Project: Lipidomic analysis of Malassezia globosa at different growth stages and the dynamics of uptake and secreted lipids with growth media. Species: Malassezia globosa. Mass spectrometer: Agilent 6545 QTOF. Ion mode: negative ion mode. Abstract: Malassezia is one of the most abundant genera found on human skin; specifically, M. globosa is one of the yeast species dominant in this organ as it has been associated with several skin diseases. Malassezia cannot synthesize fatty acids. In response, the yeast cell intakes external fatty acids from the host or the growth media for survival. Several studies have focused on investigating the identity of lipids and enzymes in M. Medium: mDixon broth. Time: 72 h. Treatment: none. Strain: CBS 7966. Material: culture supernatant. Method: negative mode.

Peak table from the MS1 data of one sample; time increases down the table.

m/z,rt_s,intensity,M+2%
246.064,673,1.1e3,-
177.002,673,1.0e3,-
174.024,674,1.8e3,-
129.001,676,9.2e2,-
235.023,677,1.4e3,-
207.011,678,1.4e3,-
247.061,678,1.1e3,-
159.021,680,1.1e3,-
231.012,680,1.3e3,-
517.321,681,1.0e3,-
105.017,682,1.5e3,-
160.009,682,9.3e2,-
128.999,683,1.3e3,-
132.923,683,1.7e3,-
170.833,683,1.8e3,-
627.501,684,1.6e3,-
136.862,684,1.2e3,-
177.002,685,1.0e3,-
218.032,688,1.4e3,-
160.012,688,9.2e2,-
185.010,688,1.1e3,-
206.015,690,1.1e3,-
245.029,690,1.2e3,-
173.010,692,1.1e3,-
177.017,692,1.0e3,-
102.005,692,9.4e2,-
255.233,693,1.0e3,-
160.009,693,9.3e2,-
109.041,694,1.0e3,-
220.028,695,9.5e2,-
161.004,696,1.1e3,-
673.544,696,2.1e3,-
339.201,696,1.9e3,-
674.547,697,9.7e2,-
247.062,698,1.1e3,-
156.014,699,1.5e3,-
915.602,700,1.1e3,-
175.874,701,1.0e3,-
219.049,701,1.2e3,-
128.002,701,1.1e3,-
545.349,702,2.2e3,-
544.352,702,1.2e3,-
335.013,702,9.3e2,-
589.358,703,9.4e2,-
174.025,703,1.8e3,-
489.315,704,2.2e3,-
107.025,704,9.9e2,-
655.527,704,1.3e3,-
245.029,705,1.1e3,-
129.004,705,1.1e3,-
246.065,706,1.2e3,-
158.027,706,9.8e2,-
221.009,706,9.6e2,-
125.900,707,1.7e3,-
233.028,707,9.5e2,-
843.610,710,1.1e3,-
746.611,710,2.2e3,-
115.921,711,1.9e3,-
731.624,712,1.3e3,-
709.649,713,1.8e3,-
960.221,713,1.0e3,-
933.209,713,2.0e3,28
129.004,713,9.6e2,-
146.012,714,1.9e3,-
930.214,714,1.1e3,-
932.209,714,2.0e3,-
451.293,714,1.4e3,-
710.652,715,1.0e3,-
931.210,715,2.3e3,-
247.025,715,1.5e3,-
959.221,715,1.2e3,-
221.024,715,1.1e3,-
885.221,716,1.8e3,-
160.009,717,1.0e3,-
887.220,717,1.4e3,-
156.014,717,1.3e3,-
913.233,717,1.1e3,-
884.224,717,9.6e2,-
206.014,718,1.2e3,-
293.179,718,1.2e3,-
697.562,719,2.1e3,-
255.234,719,1.1e3,-
189.022,719,9.8e2,-
119.025,720,9.8e2,-
109.041,721,1.1e3,-
284.269,721,1.1e3,-
579.500,721,1.1e3,-
235.023,722,1.3e3,-
517.321,723,1.2e3,-
185.011,723,9.3e2,-
234.026,724,1.2e3,-
104.001,724,1.1e3,-
176.005,724,1.0e3,-
128.999,724,1.3e3,-
161.004,724,1.0e3,-
218.015,724,1.1e3,-
955.970,725,1.9e3,-
103.002,725,1.8e3,-
219.049,725,1.3e3,-
147.009,725,2.1e3,-
513.329,725,1.3e3,-
559.329,726,2.0e3,-
116.025,727,1.0e3,-
218.031,727,1.4e3,-
107.025,727,1.2e3,-
239.060,728,1.6e3,-
134.894,728,1.1e3,-
245.029,728,1.0e3,-
113.003,729,1.6e3,-
489.319,729,1.5e3,-
313.079,729,1.0e3,-
115.920,730,1.9e3,-
246.065,730,9.4e2,-
104.021,730,9.6e2,-
143.901,731,2.1e3,-
175.874,732,1.0e3,-
311.170,732,2.0e3,-
116.929,732,9.2e2,-
190.019,733,1.6e3,-
160.008,734,1.4e3,-
103.002,734,1.9e3,-
489.314,734,1.8e3,-
473.312,734,1.1e3,-
206.018,735,9.2e2,-
104.997,736,1.7e3,-
129.021,736,2.2e3,-
128.999,736,1.2e3,-
173.010,736,1.1e3,-
218.032,737,1.9e3,-
230.014,739,1.1e3,-
156.015,739,1.3e3,-
579.501,740,1.1e3,-
255.233,740,1.0e3,-
417.323,740,1.6e3,-
218.015,740,1.0e3,-
177.002,741,9.7e2,-
160.008,742,1.2e3,-
841.197,742,9.4e2,-
125.900,744,1.1e3,-
104.997,745,1.6e3,-
262.038,746,9.8e2,-
176.005,746,1.0e3,-
206.014,746,1.2e3,-
220.028,746,1.2e3,-
219.049,747,1.1e3,-
202.998,748,1.0e3,-
247.025,749,1.5e3,-
161.004,749,1.1e3,-
159.021,750,9.5e2,-
415.320,751,9.5e2,-
104.001,751,1.2e3,-
193.011,751,9.8e2,-
128.002,752,1.4e3,-
128.999,753,1.4e3,-
234.027,753,1.4e3,-
207.010,754,1.1e3,-
284.268,754,1.0e3,-
159.020,754,9.5e2,-
247.024,755,1.5e3,-
177.002,756,1.0e3,-
339.327,756,1.0e3,-
218.014,757,1.1e3,-
231.012,758,1.1e3,-
219.051,759,9.2e2,-
173.010,760,1.2e3,-
247.062,761,1.3e3,-
160.009,761,1.1e3,-
139.007,762,1.2e3,-
176.019,763,1.1e3,-
159.023,764,9.2e2,-
655.533,764,1.5e3,-
673.526,764,1.2e3,-
239.060,764,1.0e3,-
230.015,765,1.0e3,-
489.314,765,1.7e3,-
218.929,765,1.4e3,-
783.171,765,9.5e2,-
697.505,765,1.4e3,-
460.314,765,1.1e3,-
485.348,765,1.0e3,-
632.526,765,9.8e2,-
105.017,766,1.5e3,-
107.025,766,1.2e3,-
177.016,767,1.1e3,-
128.999,767,1.1e3,-
168.836,768,1.4e3,-
159.023,770,9.3e2,-
206.014,771,1.2e3,-
132.013,772,2.0e3,-
529.325,773,1.2e3,-
160.009,774,1.1e3,-
185.010,774,1.0e3,-
186.956,774,1.0e3,-
262.040,774,9.6e2,-
170.833,774,1.5e3,-
129.002,774,9.5e2,-
245.029,774,9.3e2,-
723.521,775,1.2e3,-
246.065,775,1.2e3,-
699.540,775,1.3e3,-
429.304,775,9.7e2,-
275.019,776,9.7e2,-
489.318,777,1.5e3,-
156.014,778,1.7e3,-
128.002,778,1.1e3,-
159.023,780,9.7e2,-
182.988,780,1.2e3,-
532.320,780,1.1e3,-
173.011,781,1.2e3,-
116.025,781,9.2e2,-
219.029,782,1.4e3,-
629.517,783,2.4e3,-
175.874,783,9.4e2,-
146.012,783,1.9e3,-
630.521,784,1.1e3,-
136.862,784,1.1e3,-
293.180,784,1.6e3,-
104.021,785,1.1e3,-
1178.789,785,1.2e3,-
221.024,785,1.1e3,-
339.328,785,9.2e2,-
172.830,786,1.3e3,-
128.999,787,1.3e3,-
231.011,788,1.4e3,-
246.026,789,2.0e3,-
125.900,789,1.1e3,-
207.010,790,1.6e3,-
459.317,791,1.0e3,-
262.037,792,9.8e2,-
206.015,792,1.3e3,-
189.023,794,9.5e2,-
1006.228,794,1.9e3,-
176.005,795,1.2e3,-
234.026,795,1.2e3,-
1004.231,795,1.1e3,-
1007.229,796,1.6e3,42
168.836,796,1.4e3,-
1005.228,796,2.1e3,-
473.402,797,1.8e3,-
123.902,799,1.6e3,-
104.021,799,1.1e3,-
218.014,799,1.1e3,-
185.011,799,9.3e2,-
105.017,800,1.6e3,-
959.240,800,1.8e3,61
219.048,800,1.2e3,-
160.010,801,1.0e3,-
218.055,802,9.2e2,-
1094.241,803,1.1e3,-
284.269,803,1.1e3,-
275.019,803,9.9e2,-
165.041,803,1.3e3,-
221.024,803,9.3e2,-
234.027,805,1.3e3,-
231.014,805,1.0e3,-
245.029,806,9.3e2,-
230.014,807,1.2e3,-
216.016,808,9.3e2,-
263.035,808,1.0e3,-
517.321,809,1.1e3,-
429.304,810,9.5e2,-
104.001,812,1.1e3,-
217.035,812,9.9e2,-
337.207,812,1.1e3,-
231.013,812,1.0e3,-
107.026,814,1.2e3,-
128.999,816,1.3e3,-
174.025,817,1.5e3,-
247.025,819,1.6e3,-
104.001,819,9.8e2,-
193.012,819,1.0e3,-
176.005,819,9.4e2,-
532.320,821,1.2e3,-
129.021,822,1.9e3,-
206.015,822,1.3e3,-
129.002,822,9.5e2,-
177.002,823,1.1e3,-
116.025,824,1.1e3,-
159.022,824,1.0e3,-
220.027,824,9.4e2,-
247.026,824,9.8e2,-
142.925,825,1.0e3,-
206.013,826,1.3e3,-
221.024,826,9.7e2,-
136.863,826,9.5e2,-
248.025,827,1.8e3,-
915.215,827,9.9e2,-
262.039,828,1.1e3,-
582.513,828,1.1e3,-
128.002,828,1.3e3,-
182.988,828,1.3e3,-
175.873,828,9.9e2,-
172.830,828,1.3e3,-
489.315,830,2.1e3,-
235.023,830,1.2e3,-
233.029,830,1.2e3,-
191.016,830,1.7e3,-
128.999,830,1.6e3,-
559.329,832,1.5e3,-
102.006,832,1.1e3,-
416.325,832,9.6e2,-
232.013,833,2.4e3,-
1095.859,833,1.4e3,-
265.149,834,9.7e2,-
1007.899,834,1.4e3,-
139.007,835,1.3e3,-
247.025,836,1.4e3,-
154.984,836,1.1e3,-
109.041,837,9.7e2,-
149.004,838,1.8e3,-
451.293,839,1.4e3,-
246.065,840,1.1e3,-
255.234,840,1.2e3,-
529.322,840,1.1e3,-
104.021,841,9.8e2,-
105.017,843,1.4e3,-
231.013,843,1.2e3,-
503.322,844,1.0e3,-
461.330,845,1.0e3,-
160.009,846,1.3e3,-
176.005,846,9.7e2,-
129.021,846,2.4e3,-
190.019,846,1.5e3,-
207.009,846,1.1e3,-
159.022,847,9.3e2,-
116.026,848,9.5e2,-
247.025,848,2.2e3,-
186.007,849,2.0e3,-
116.928,849,1.3e3,-
721.455,849,9.4e2,-
189.022,850,9.9e2,-
112.007,851,1.3e3,-
235.023,851,1.3e3,-
177.016,852,1.2e3,-
608.464,852,1.1e3,-
132.923,853,1.8e3,-
221.023,853,9.7e2,-
532.319,853,1.1e3,-
218.928,854,1.6e3,-
220.029,855,1.1e3,-
231.015,855,9.6e2,-
104.997,856,1.8e3,-
132.868,857,2.5e3,-
231.011,859,1.3e3,-
176.020,859,1.1e3,-
557.337,859,9.3e2,-
173.010,860,1.2e3,-
245.029,861,1.1e3,-
104.021,862,1.0e3,-
182.988,863,1.2e3,-
659.556,863,1.1e3,-
417.323,864,1.9e3,-
415.322,864,1.4e3,-
503.325,864,9.3e2,-
177.002,866,1.5e3,-
159.022,866,9.9e2,-
429.286,866,9.2e2,-
581.529,867,1.1e3,-
176.005,868,1.3e3,-
116.026,868,9.5e2,-
246.065,870,1.4e3,-
234.025,870,9.3e2,-
558.332,870,1.4e3,-
247.062,870,1.2e3,-
202.999,871,1.3e3,-
1108.259,871,1.0e3,-
1079.247,872,2.5e3,-
161.004,872,1.2e3,-
1082.247,872,9.6e2,-
163.003,872,9.4e2,-
165.041,873,1.4e3,-
1080.247,873,2.0e3,-
207.010,873,1.5e3,-
239.060,874,1.5e3,-
1167.262,874,1.3e3,78
159.021,877,1.3e3,-
154.984,877,1.1e3,-
529.325,877,9.6e2,-
284.268,878,1.1e3,-
129.000,879,1.4e3,-
1035.259,879,1.1e3,-
146.012,880,1.8e3,-
1033.260,880,1.2e3,-
161.005,880,1.3e3,-
134.895,880,9.3e2,-
1034.260,880,1.5e3,-
221.024,881,9.4e2,-
155.016,881,9.3e2,-
125.899,881,1.3e3,-
123.902,882,1.7e3,-
163.004,882,9.3e2,-
116.025,883,1.2e3,-
201.055,884,1.1e3,-
309.175,886,9.6e2,-
161.024,887,9.7e2,-
337.206,888,1.1e3,-
189.022,889,1.0e3,-
326.188,889,9.7e2,-
231.015,889,9.6e2,-
125.900,890,1.5e3,-
